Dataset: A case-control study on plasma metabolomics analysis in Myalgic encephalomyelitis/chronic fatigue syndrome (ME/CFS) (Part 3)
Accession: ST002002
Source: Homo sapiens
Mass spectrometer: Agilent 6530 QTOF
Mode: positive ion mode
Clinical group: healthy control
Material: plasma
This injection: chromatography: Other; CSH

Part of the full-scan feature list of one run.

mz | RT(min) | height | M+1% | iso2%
772.619 | 6.52 | 3.2e3 | - | -
166.102 | 6.52 | 3.0e3 | - | -
926.536 | 6.52 | 2.5e3 | - | -
752.562 | 6.52 | 3.5e3 | - | -
924.534 | 6.52 | 3.5e3 | - | -
802.644 | 6.52 | 3.2e3 | - | -
352.107 | 6.52 | 2.6e3 | - | -
821.650 | 6.54 | 3.3e3 | - | -
863.632 | 6.54 | 2.7e3 | 76 | -
338.092 | 6.55 | 5.4e3 | - | -
464.374 | 6.55 | 3.7e3 | - | -
802.661 | 6.55 | 3.4e3 | - | -
350.257 | 6.55 | 2.7e3 | - | -
302.146 | 6.56 | 3.7e3 | - | -
242.124 | 6.56 | 3.1e3 | - | -
925.538 | 6.56 | 2.4e3 | - | -
368.425 | 6.56 | 2.3e3 | - | -
696.647 | 6.57 | 8.5e3 | 59 | 21
748.620 | 6.57 | 2.6e3 | 66 | -
696.651 | 6.57 | 8.4e3 | 60 | -
267.255 | 6.57 | 6.6e3 | - | -
863.643 | 6.57 | 2.7e3 | - | -
217.106 | 6.57 | 2.4e3 | - | -
214.092 | 6.57 | 2.4e3 | - | -
680.444 | 6.59 | 3.4e3 | - | -
238.210 | 6.59 | 2.6e3 | - | -
252.227 | 6.59 | 2.6e3 | - | -
390.284 | 6.59 | 2.5e3 | - | -
767.546 | 6.59 | 2.5e3 | - | -
780.558 | 6.60 | 4.5e3 | 59 | -
662.570 | 6.61 | 4.0e3 | - | -
258.099 | 6.61 | 3.8e3 | - | -
246.236 | 6.61 | 2.5e3 | - | -
679.433 | 6.62 | 5.6e3 | - | -
766.548 | 6.62 | 4.1e3 | - | -
138.905 | 6.62 | 3.2e3 | - | -
598.544 | 6.62 | 2.7e3 | - | -
426.200 | 6.63 | 5.8e3 | - | -
435.320 | 6.64 | 5.2e3 | - | -
850.667 | 6.65 | 8.1e3 | - | -
242.227 | 6.65 | 3.5e3 | - | -
250.987 | 6.65 | 3.5e3 | - | -
300.149 | 6.66 | 6.5e3 | - | -
852.668 | 6.66 | 2.9e3 | - | -
256.820 | 6.66 | 2.8e3 | - | -
242.119 | 6.67 | 3.3e3 | - | -
153.137 | 6.68 | 4.8e3 | - | -
252.227 | 6.68 | 2.7e3 | - | -
167.152 | 6.68 | 2.3e3 | - | -
824.652 | 6.69 | 8.1e3 | 64 | -
851.668 | 6.69 | 5.7e3 | - | -
940.549 | 6.70 | 6.5e3 | 51 | -
714.591 | 6.70 | 3.8e3 | - | -
730.576 | 6.70 | 2.7e3 | - | -
300.145 | 6.71 | 5.5e3 | - | -
300.286 | 6.72 | 4.5e3 | - | -
752.564 | 6.72 | 3.6e3 | - | -
775.657 | 6.72 | 3.1e3 | 52 | -
877.673 | 6.72 | 8.4e3 | 58 | 24
938.549 | 6.72 | 7.8e3 | 67 | -
919.639 | 6.72 | 4.9e3 | 62 | -
566.944 | 6.72 | 4.4e3 | - | -
493.403 | 6.72 | 3.6e3 | - | -
352.247 | 6.72 | 3.4e3 | - | -
200.075 | 6.72 | 3.2e3 | - | -
996.507 | 6.72 | 3.0e3 | - | -
239.150 | 6.72 | 2.6e3 | - | -
544.922 | 6.72 | 2.6e3 | - | -
954.585 | 6.72 | 2.3e3 | - | -
876.682 | 6.73 | 1.0e4 | - | -
893.624 | 6.73 | 7.2e3 | - | -
275.275 | 6.73 | 3.8e3 | - | -
1315.490 | 6.73 | 3.7e3 | - | -
998.511 | 6.73 | 3.0e3 | - | -
606.971 | 6.73 | 3.0e3 | - | -
151.098 | 6.73 | 2.9e3 | - | -
951.580 | 6.73 | 2.7e3 | 71 | 98
786.602 | 6.73 | 2.6e3 | - | -
524.879 | 6.73 | 2.4e3 | - | -
228.107 | 6.74 | 3.8e3 | - | -
895.625 | 6.74 | 3.0e3 | - | -
166.103 | 6.74 | 2.9e3 | - | -
996.522 | 6.74 | 2.8e3 | - | -
826.662 | 6.75 | 3.4e3 | - | -
214.088 | 6.75 | 2.6e3 | - | -
1011.543 | 6.75 | 2.4e3 | - | -
605.569 | 6.76 | 6.5e3 | - | -
480.394 | 6.76 | 3.5e3 | - | -
1316.497 | 6.76 | 3.2e3 | - | -
925.572 | 6.76 | 2.6e3 | - | -
134.096 | 6.76 | 2.5e3 | - | -
178.121 | 6.77 | 4.3e3 | - | -
1289.481 | 6.77 | 3.5e3 | 60 | 80
811.661 | 6.77 | 3.2e3 | - | -
748.038 | 6.77 | 2.4e3 | - | -
894.628 | 6.77 | 5.7e3 | - | -
381.287 | 6.77 | 2.7e3 | - | -
569.432 | 6.77 | 2.5e3 | - | -
531.475 | 6.78 | 4.6e3 | 44 | -
867.609 | 6.78 | 4.3e3 | 79 | 57
153.133 | 6.78 | 2.7e3 | - | -
551.622 | 6.78 | 2.6e3 | - | -
914.541 | 6.78 | 2.5e3 | - | -
810.651 | 6.79 | 8.6e3 | 35 | -
419.348 | 6.79 | 3.9e3 | - | -
258.098 | 6.79 | 3.5e3 | - | -
664.457 | 6.79 | 3.4e3 | - | -
242.121 | 6.79 | 3.0e3 | - | -
837.676 | 6.79 | 2.5e3 | - | -
553.460 | 6.80 | 4.8e3 | - | -
766.579 | 6.80 | 2.4e3 | - | -
205.189 | 6.81 | 3.7e3 | - | -
350.255 | 6.81 | 3.1e3 | - | -
972.492 | 6.81 | 2.7e3 | 57 | -
852.650 | 6.81 | 2.6e3 | - | -
258.102 | 6.82 | 3.5e3 | - | -
925.569 | 6.82 | 2.8e3 | - | -
970.490 | 6.82 | 2.7e3 | - | -
1292.478 | 6.82 | 2.4e3 | - | -
912.534 | 6.82 | 4.4e3 | 79 | -
817.662 | 6.82 | 4.2e3 | - | -
914.531 | 6.83 | 5.4e3 | 36 | 26
300.144 | 6.83 | 5.0e3 | - | -
533.898 | 6.83 | 3.2e3 | - | -
206.089 | 6.83 | 3.1e3 | - | -
839.694 | 6.83 | 2.9e3 | 67 | -
592.952 | 6.83 | 2.6e3 | - | -
413.266 | 6.84 | 4.5e3 | - | -
818.648 | 6.84 | 2.7e3 | - | -
166.100 | 6.84 | 2.6e3 | - | -
302.143 | 6.85 | 3.1e3 | - | -
643.606 | 6.85 | 2.5e3 | - | -
151.095 | 6.86 | 3.3e3 | - | -
239.150 | 6.86 | 3.2e3 | - | -
254.239 | 6.86 | 2.7e3 | - | -
551.503 | 6.87 | 7.6e3 | - | -
267.257 | 6.87 | 5.8e3 | - | -
628.588 | 6.87 | 4.3e3 | 39 | -
942.543 | 6.87 | 2.3e3 | - | -
656.616 | 6.87 | 1.0e4 | 54 | -
586.540 | 6.87 | 9.9e3 | 47 | -
761.222 | 6.87 | 5.2e3 | 49 | -
877.658 | 6.87 | 4.7e3 | 57 | -
520.888 | 6.87 | 4.5e3 | - | -
228.105 | 6.87 | 4.1e3 | - | -
628.580 | 6.87 | 3.5e3 | 48 | -
150.027 | 6.87 | 2.7e3 | - | -
941.553 | 6.87 | 2.3e3 | - | -
587.540 | 6.88 | 4.0e3 | - | -
302.145 | 6.88 | 2.9e3 | - | -
200.078 | 6.88 | 2.9e3 | - | -
165.115 | 6.88 | 2.6e3 | - | -
242.223 | 6.89 | 4.7e3 | - | -
493.403 | 6.89 | 4.1e3 | - | -
196.865 | 6.89 | 2.7e3 | - | -
159.027 | 6.89 | 2.7e3 | - | -
748.040 | 6.89 | 2.7e3 | - | -
595.528 | 6.90 | 3.8e3 | - | -
178.121 | 6.90 | 3.2e3 | - | -
383.321 | 6.91 | 2.5e3 | - | -
214.089 | 6.91 | 2.3e3 | - | -
633.487 | 6.92 | 3.7e3 | - | -
258.100 | 6.92 | 3.0e3 | - | -
269.249 | 6.92 | 2.5e3 | - | -
300.147 | 6.93 | 6.0e3 | - | -
350.263 | 6.93 | 2.7e3 | - | -
167.152 | 6.93 | 2.4e3 | - | -
552.431 | 6.94 | 2.6e3 | - | -
551.630 | 6.94 | 2.4e3 | - | -
828.701 | 6.95 | 6.4e3 | 36 | -
206.089 | 6.95 | 3.3e3 | - | -
252.227 | 6.95 | 2.8e3 | - | -
710.644 | 6.95 | 2.7e3 | - | -
521.888 | 6.95 | 2.6e3 | - | -
666.591 | 6.96 | 9.6e3 | - | -
596.595 | 6.96 | 7.5e3 | 52 | -
681.621 | 6.96 | 4.6e3 | - | -
228.102 | 6.96 | 3.1e3 | - | -
166.099 | 6.96 | 2.3e3 | - | -
136.069 | 6.96 | 2.3e3 | - | -
283.263 | 6.97 | 3.1e3 | - | -
659.499 | 6.98 | 3.2e3 | - | -
265.146 | 6.98 | 2.4e3 | - | -
680.615 | 6.99 | 9.5e3 | - | -
694.632 | 7.00 | 1.0e4 | 51 | -
603.533 | 7.00 | 8.7e3 | 43 | -
667.604 | 7.00 | 2.8e3 | - | -
621.568 | 7.00 | 2.5e3 | - | -
832.659 | 7.00 | 2.5e3 | - | -
810.678 | 7.01 | 6.1e3 | 68 | 31
150.026 | 7.02 | 2.4e3 | - | -
784.663 | 7.03 | 1.0e4 | 60 | -
594.580 | 7.03 | 6.5e3 | - | -
267.254 | 7.03 | 6.2e3 | - | -
790.680 | 7.03 | 3.5e3 | - | -
242.124 | 7.03 | 3.0e3 | - | -
200.075 | 7.03 | 2.3e3 | - | -
806.650 | 7.04 | 5.0e3 | 59 | -
576.568 | 7.04 | 3.5e3 | - | -
178.121 | 7.04 | 2.8e3 | - | -
